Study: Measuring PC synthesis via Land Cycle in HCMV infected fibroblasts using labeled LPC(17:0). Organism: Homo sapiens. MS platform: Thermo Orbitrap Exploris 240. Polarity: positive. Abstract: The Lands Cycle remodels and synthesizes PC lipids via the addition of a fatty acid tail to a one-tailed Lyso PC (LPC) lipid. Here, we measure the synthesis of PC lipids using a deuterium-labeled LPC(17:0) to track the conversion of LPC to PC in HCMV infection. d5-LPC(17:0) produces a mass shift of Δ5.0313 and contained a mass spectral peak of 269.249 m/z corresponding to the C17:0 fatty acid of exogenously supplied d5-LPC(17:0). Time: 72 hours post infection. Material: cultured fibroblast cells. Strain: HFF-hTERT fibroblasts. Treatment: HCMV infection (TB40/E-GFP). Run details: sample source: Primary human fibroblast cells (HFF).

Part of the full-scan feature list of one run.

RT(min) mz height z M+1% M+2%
6.52 961.4995 8.3e4 - - -
6.53 885.6467 7.6e5 1 62 18
6.53 914.5751 6.6e5 1 53 -
6.53 1243.7884 3.9e5 1 79 34
6.53 919.5300 3.3e5 1 57 31
6.53 445.3675 2.9e5 1 39 -
6.53 640.5873 1.7e5 - - -
6.53 467.4934 1.6e5 - - -
6.53 634.4808 1.5e5 - - -
6.53 1260.8159 1.5e5 1 97 -
6.53 637.5191 1.5e5 1 43 -
6.53 828.5662 1.5e5 - - -
6.53 928.5899 1.4e5 1 78 -
6.53 844.6103 1.3e5 - - -
6.53 642.5311 1.2e5 1 36 -
6.53 843.5990 1.2e5 - - -
6.53 782.6144 9.0e4 - - -
6.53 770.6148 8.7e4 - - -
6.53 699.5407 8.2e4 - - -
6.55 884.6074 1.0e6 1 54 17
6.55 734.4969 1.1e5 - - -
6.55 899.5504 8.0e4 - - -
6.56 536.5036 1.1e6 - - -
6.56 895.6065 9.5e5 1 55 -
6.56 917.5125 6.3e5 1 56 -
6.56 463.3781 6.2e5 1 36 -
6.56 655.6348 4.8e5 - - -
6.56 900.5614 4.1e5 1 56 -
6.56 974.6689 2.7e5 1 61 28
6.56 876.6684 2.1e5 - - -
6.56 506.4048 2.0e5 - - -
6.56 911.4973 1.9e5 1 60 -
6.56 502.3527 1.9e5 - - -
6.56 590.4994 1.8e5 - - -
6.56 568.3631 1.5e5 1 34 -
6.56 431.3517 1.4e5 - - -
6.56 985.4998 1.3e5 - - -
6.56 963.7451 1.2e5 - - -
6.56 238.2529 1.1e5 - - -
6.56 738.5051 1.0e5 - - -
6.56 656.5823 1.0e5 - - -
6.56 924.2695 9.3e4 - - -
6.56 979.4835 8.9e4 1 91 -
6.57 618.5504 3.3e5 1 39 -
6.57 576.4963 1.7e5 - - -
6.57 520.4204 1.3e5 - - -
6.58 1060.6754 1.1e6 1 65 21
6.58 757.5374 3.0e5 1 48 -
6.58 711.5378 2.1e5 1 41 -
6.58 1255.7884 1.8e5 1 75 -
6.58 480.4049 1.8e5 - - -
6.59 785.5305 7.2e5 1 52 17
6.59 763.5471 6.6e5 1 49 -
6.59 580.5776 4.0e5 1 38 -
6.59 1277.7701 2.2e5 1 85 49
6.59 686.5566 1.7e5 - - -
6.59 1197.7826 1.1e5 - - -
6.59 492.4262 9.7e4 - - -
6.59 604.5139 9.4e4 - - -
6.59 489.4152 8.7e4 - - -
6.59 1104.6843 8.5e4 - - -
6.59 662.4754 8.1e4 - - -
6.60 728.5227 1.0e6 1 44 -
6.60 780.5745 7.6e5 1 56 20
6.60 537.5070 4.4e5 - - -
6.60 760.5129 2.4e5 - - -
6.60 864.6683 2.0e5 1 59 -
6.60 745.5369 1.4e5 - - -
6.60 679.5649 1.4e5 - - -
6.60 807.5117 1.4e5 - - -
6.60 422.2174 1.3e5 - - -
6.60 610.5767 1.3e5 1 46 -
6.60 1086.6722 1.2e5 - - -
6.60 641.6187 1.1e5 - - -
6.60 528.4070 1.1e5 - - -
6.60 786.6019 1.0e5 - - -
6.61 859.6061 1.2e6 1 38 15
6.61 883.6063 1.0e6 - - -
6.61 582.5504 7.2e5 1 36 -
6.61 753.5451 5.4e5 - - -
6.61 842.5802 5.0e5 1 52 19
6.61 606.5504 4.3e5 1 48 -
6.61 818.5902 3.9e5 1 44 -
6.61 938.6691 3.6e5 1 65 -
6.61 962.6688 3.4e5 1 63 -
6.61 823.5453 2.1e5 - - -
6.61 696.4754 1.9e5 1 58 -
6.61 656.6382 1.9e5 - - -
6.61 875.4982 1.8e5 - - -
6.61 803.5984 1.7e5 - - -
6.61 764.5786 1.7e5 1 59 -
6.61 1696.0705 1.6e5 1 58 72
6.61 1720.0705 1.4e5 1 86 72
6.61 830.5908 1.3e5 1 52 -
6.61 779.5397 1.3e5 1 44 -
6.61 741.5513 1.0e5 - - -
6.61 613.5878 9.8e4 - - -
6.61 738.6241 9.7e4 - - -
6.61 1768.0663 8.9e4 - - -
6.61 1732.0652 8.1e4 - - -
6.62 905.5122 5.1e5 1 54 -
6.62 548.5036 4.5e5 1 45 -
6.62 899.4990 2.1e5 1 43 -
6.62 679.4485 1.8e5 - - -
6.62 1744.0648 1.3e5 1 96 66
6.62 469.3650 1.3e5 - - -
6.62 767.5954 1.2e5 - - -
6.62 791.5643 8.7e4 - - -
6.63 881.5126 4.1e5 1 68 -
6.63 921.6226 1.6e5 1 50 -
6.63 949.5009 1.1e5 - - -
6.64 916.5911 7.2e5 1 65 32
6.64 771.4971 1.3e5 - - -
6.65 921.5467 3.6e5 1 61 23
6.65 726.5047 2.8e5 - - -
6.65 639.5354 2.1e5 1 54 -
6.65 1438.8808 1.1e5 - - -
6.65 834.5290 8.3e4 - - -
6.66 738.5483 2.9e5 1 49 -
6.66 1209.7826 2.3e5 - - -
6.66 762.5642 2.2e5 - - -
6.66 739.5276 1.5e5 - - -
6.66 562.5194 1.0e5 - - -
6.66 1460.8603 9.3e4 - - -
6.66 514.5107 9.0e4 - - -
6.66 762.2190 8.5e4 - - -
6.66 1231.7652 8.1e4 - - -
6.67 266.2842 6.5e5 1 17 -
6.67 699.5605 1.8e5 - - -
6.67 769.6112 1.7e5 - - -
6.67 778.5360 1.6e5 - - -
6.67 766.5378 1.6e5 1 57 -
6.67 626.2348 9.4e4 - - -
6.68 749.5150 3.9e5 1 32 -
6.68 770.4943 3.2e5 - - -
6.68 327.2893 3.2e5 - - -
6.68 811.5469 2.7e5 - - -
6.68 773.5300 2.6e5 - - -
6.68 768.5751 1.9e5 1 55 -
6.68 751.5466 1.5e5 - - -
6.68 688.1994 1.3e5 - - -
6.68 776.5283 1.1e5 - - -
6.69 887.6252 1.6e5 - - -
6.69 710.4732 8.1e4 - - -
6.70 466.1395 7.7e5 1 24 -
6.70 342.0169 6.6e5 - - -
6.70 371.0648 6.1e5 1 24 -
6.70 343.0142 5.7e5 1 22 -
6.70 433.0818 5.7e5 1 17 -
6.70 513.5070 5.1e5 - - -
6.70 342.9972 4.8e5 1 30 -
6.70 324.9864 4.6e5 - - -
6.70 806.5904 3.7e5 1 67 -
6.70 802.5955 3.4e5 - - -
6.70 355.0700 2.7e5 - - -
6.70 688.4913 2.7e5 1 54 -
6.70 864.6405 2.5e5 1 62 -
6.70 447.0983 2.2e5 1 45 -
6.70 920.5324 1.8e5 - - -
6.70 789.5645 1.6e5 - - -
6.70 344.9764 1.5e5 - - -
6.70 399.0596 1.4e5 - - -
6.70 223.0273 1.2e5 - - -
6.70 613.1825 1.1e5 - - -
6.70 363.0220 1.1e5 - - -
6.70 385.0440 1.1e5 - - -
6.70 517.4466 1.1e5 - - -
6.70 460.3056 1.0e5 - - -
6.70 770.6138 8.7e4 - - -
6.71 226.2529 1.2e6 1 17 -
6.71 401.0755 9.7e5 1 27 18
6.71 357.0129 9.2e5 1 22 -
6.71 748.5124 9.2e5 - - -
6.71 754.5397 7.1e5 - - -
6.71 225.0429 6.0e5 - - -
6.71 1235.7986 5.2e5 1 48 -
6.71 489.1461 5.2e5 - - -
6.71 638.5355 4.9e5 - - -
6.71 354.3732 4.6e5 - - -
6.71 907.5279 4.3e5 1 65 -
6.71 750.5632 3.5e5 1 47 30
6.71 565.5192 3.3e5 - - -
6.71 490.1463 2.9e5 - - -
6.71 964.6840 2.9e5 1 64 -
6.71 449.1144 2.9e5 - - -
6.71 227.0222 2.8e5 - - -
6.71 847.5306 2.4e5 - - -
6.71 883.6794 2.2e5 - - -
6.71 566.5227 2.1e5 - - -
6.71 550.5191 2.0e5 - - -
6.71 901.5146 1.9e5 1 72 -
6.71 537.4150 1.8e5 - - -
6.71 761.5154 1.7e5 - - -
6.71 357.0494 1.6e5 - - -
6.71 299.0618 1.6e5 - - -
6.71 819.6262 1.6e5 - - -
6.71 877.5711 1.6e5 - - -
6.71 828.6101 1.5e5 - - -
6.71 791.5971 1.3e5 - - -
6.71 559.3965 1.3e5 - - -
6.71 677.5319 1.2e5 - - -
6.71 241.0378 1.2e5 - - -
6.71 609.5691 1.2e5 - - -
6.71 285.0096 1.2e5 - - -
6.71 281.0512 1.1e5 - - -
6.71 826.5965 1.0e5 - - -
6.71 223.0637 8.4e4 - - -
6.71 616.4627 8.0e4 - - -
6.72 928.5912 5.3e5 1 50 -
6.72 885.6218 4.8e5 1 82 -
6.72 737.5537 3.1e5 - - -
6.72 796.5098 2.8e5 - - -
6.72 933.5443 2.7e5 - - -
6.72 638.6556 2.3e5 - - -
6.72 825.5457 2.2e5 - - -
6.72 528.4984 2.1e5 - - -
6.72 760.5801 2.1e5 - - -
6.72 461.1151 1.9e5 - - -
6.72 1058.7389 1.8e5 - - -
6.72 1258.7886 1.8e5 - - -
6.72 814.5986 1.7e5 - - -
6.73 1062.6909 1.1e6 1 64 23
6.73 766.5590 2.9e5 - - -
6.73 553.3900 2.4e5 - - -
6.73 592.5145 1.6e5 - - -
6.73 550.3525 1.2e5 - - -
6.73 700.4916 9.8e4 - - -
6.74 721.5847 4.3e5 - - -
6.74 508.4206 1.8e5 - - -
6.74 1279.7873 1.8e5 - - -
6.74 618.5128 1.3e5 - - -
6.74 529.5019 1.2e5 - - -
6.75 632.5284 6.1e5 1 45 -
6.75 774.5283 5.4e5 1 76 -
6.75 755.5419 3.7e5 - - -
6.75 721.4610 3.1e5 1 51 -
6.75 827.5588 1.9e5 - - -
6.75 591.4596 1.3e5 - - -
6.75 464.2641 1.1e5 - - -
6.75 419.2428 9.5e4 - - -
6.76 691.5745 1.1e6 1 43 -
6.76 535.3968 8.7e5 1 42 -
6.76 876.6402 6.5e5 1 49 31
6.76 931.5278 3.9e5 1 89 -
6.76 676.4912 3.5e5 1 41 -
6.76 988.6852 2.7e5 1 67 -
6.76 750.5075 2.5e5 1 43 -
6.76 676.5275 2.4e5 - - -
6.76 698.2552 2.0e5 - - -
6.76 813.6005 1.7e5 - - -
6.76 810.5297 1.5e5 - - -
6.77 793.5441 3.3e5 1 61 -
6.77 779.5601 2.6e5 - - -
6.77 925.5160 1.9e5 - - -
6.77 1464.8945 1.8e5 - - -
6.77 341.3051 1.6e5 - - -
6.77 548.4670 1.1e5 - - -
6.79 1074.6920 3.7e5 - - -
6.79 534.4876 2.3e5 - - -
6.80 787.5278 3.5e5 - - -
6.80 808.5096 1.6e5 - - -
6.80 791.5589 1.5e5 - - -
6.80 806.4917 1.5e5 - - -
6.80 803.5612 1.4e5 - - -
6.81 729.5703 1.0e6 - - -
6.81 1052.7096 5.5e5 1 78 -
6.81 572.4882 5.3e5 - - -
6.81 728.5724 3.7e5 - - -
6.81 804.5536 3.4e5 1 51 -
6.81 664.5270 3.3e5 - - -
6.81 608.5660 2.9e5 - - -
6.81 794.5912 2.7e5 - - -
6.81 395.2258 2.2e5 - - -
6.81 739.5092 1.9e5 - - -
6.81 834.2404 1.3e5 - - -
6.81 419.2624 1.1e5 - - -
6.82 801.6919 7.7e5 1 53 -
6.82 596.5653 7.4e5 1 38 -
6.82 520.5084 5.9e5 1 51 -
6.82 620.5661 4.8e5 - - -
6.82 902.5789 4.7e5 1 55 -
6.82 341.2687 3.4e5 - - -
6.82 573.4917 3.3e5 - - -
6.82 879.5838 2.7e5 - - -
6.82 552.4982 2.7e5 - - -
6.82 520.3629 2.5e5 - - -
6.82 1075.6953 1.9e5 - - -
6.82 583.5528 1.3e5 - - -
6.83 873.6221 9.5e5 1 68 -
6.83 797.5845 4.5e5 - - -
6.83 976.6846 4.4e5 1 63 -
6.83 919.5290 3.8e5 1 49 -
6.83 953.6885 3.7e5 - - -
6.83 895.5283 3.2e5 1 74 -
6.83 1283.7973 3.2e5 - - -
6.83 743.5857 2.9e5 - - -
6.83 824.5426 2.3e5 - - -
6.83 538.5187 2.1e5 - - -
6.83 513.4154 2.1e5 - - -
6.83 641.5503 2.0e5 - - -
6.83 765.5415 2.0e5 - - -
6.83 733.5856 1.9e5 - - -
6.83 625.2366 1.8e5 - - -
6.83 731.5734 1.6e5 - - -
6.83 731.5806 1.5e5 - - -
6.83 889.5134 1.4e5 - - -
6.84 776.5805 1.1e6 1 44 22
6.84 600.5198 8.2e5 - - -
6.84 1261.8155 7.2e5 1 71 29
6.84 792.5528 6.4e5 1 48 -
6.84 856.5958 4.2e5 - - -
6.84 781.6109 3.6e5 1 67 -
6.84 952.6841 3.6e5 - - -
6.84 813.5997 2.8e5 - - -
6.84 1474.8765 2.5e5 - - -
6.84 1452.8945 2.2e5 - - -
6.84 562.4100 1.9e5 - - -
6.84 371.1013 1.5e5 - - -
6.85 930.6071 6.4e5 1 67 -
6.85 786.5888 2.9e5 - - -
6.85 447.3467 2.7e5 - - -
6.85 913.5133 2.1e5 - - -
6.85 548.4671 1.6e5 - - -
6.85 551.3709 1.3e5 - - -
6.86 740.5202 8.0e5 - - -
6.86 383.3311 1.5e5 - - -
6.86 847.5690 1.4e5 - - -
6.86 419.2425 1.2e5 - - -
6.87 252.2686 7.5e5 1 19 -
6.87 714.5063 4.2e5 - - -
6.87 833.2417 1.9e5 - - -
6.87 800.5785 1.5e5 - - -
6.87 464.2641 1.3e5 - - -
6.88 738.5064 3.3e5 - - -
6.88 1284.7992 2.2e5 - - -
6.88 788.5761 1.3e5 - - -
6.89 785.5838 5.4e5 - - -
6.89 761.2202 2.1e5 - - -
6.89 791.5486 1.7e5 - - -
6.89 419.2621 1.3e5 - - -
6.89 636.4961 1.3e5 - - -
6.89 823.5675 1.2e5 - - -
6.89 561.4877 1.1e5 - - -
6.90 784.5099 1.2e6 1 46 -
6.90 918.6067 7.6e5 1 60 -
6.90 724.4888 4.6e5 1 46 -
6.90 923.5614 3.4e5 - - -
6.90 806.4915 2.7e5 - - -
6.90 770.4946 1.9e5 - - -
6.90 504.4045 1.5e5 - - -
6.90 483.2717 1.0e5 - - -
6.90 251.1643 1.0e5 - - -
6.90 341.3050 9.3e4 - - -
6.91 355.0700 1.1e5 - - -
6.92 1271.7984 2.9e5 1 70 -
6.92 532.4699 2.3e5 - - -
6.92 401.3992 2.0e5 - - -
6.92 830.5705 1.5e5 - - -
6.93 878.6562 5.6e5 1 52 -
6.93 510.4877 5.4e5 1 31 -
6.93 778.5341 4.3e5 1 42 -
6.93 516.4256 3.8e5 - - -
6.93 861.5464 2.9e5 1 56 -
6.93 611.6081 2.6e5 - - -
6.93 820.6055 1.9e5 - - -
6.93 858.5255 1.7e5 - - -
6.93 814.5979 1.2e5 - - -
6.94 1249.8147 8.0e5 1 62 -
6.94 766.5955 3.6e5 - - -
6.94 811.5254 3.6e5 - - -
6.94 651.5667 3.5e5 - - -
6.94 502.3525 1.8e5 - - -
6.94 909.6161 1.7e5 - - -
6.94 423.3808 1.7e5 - - -
6.94 531.4610 1.4e5 - - -
6.94 339.3450 1.0e5 - - -
6.95 764.6400 6.4e5 - - -
6.95 856.5917 4.5e5 1 69 -
6.95 579.5344 4.3e5 1 53 -
6.95 786.5329 2.5e5 - - -
6.95 563.4284 1.8e5 - - -
6.95 916.5922 1.8e5 - - -
6.95 840.5641 1.7e5 - - -
6.95 279.1590 1.5e5 - - -
6.95 400.1812 1.3e5 - - -
6.96 877.5800 1.1e6 1 53 -
6.96 1054.7250 5.3e5 1 78 -
6.96 1076.7066 5.2e5 1 60 -
6.96 693.6138 5.0e5 1 43 -
6.96 899.6368 4.4e5 - - -
6.96 900.6397 4.4e5 1 56 -
6.96 668.6184 4.0e5 - - -
6.96 834.5238 3.5e5 - - -
6.96 624.2361 2.6e5 - - -
6.96 631.5579 2.6e5 - - -
6.96 621.4061 2.5e5 - - -
6.96 921.5437 2.4e5 1 74 -
6.96 536.1649 2.1e5 - - -
6.96 785.6100 1.7e5 - - -
6.96 520.4357 1.3e5 - - -
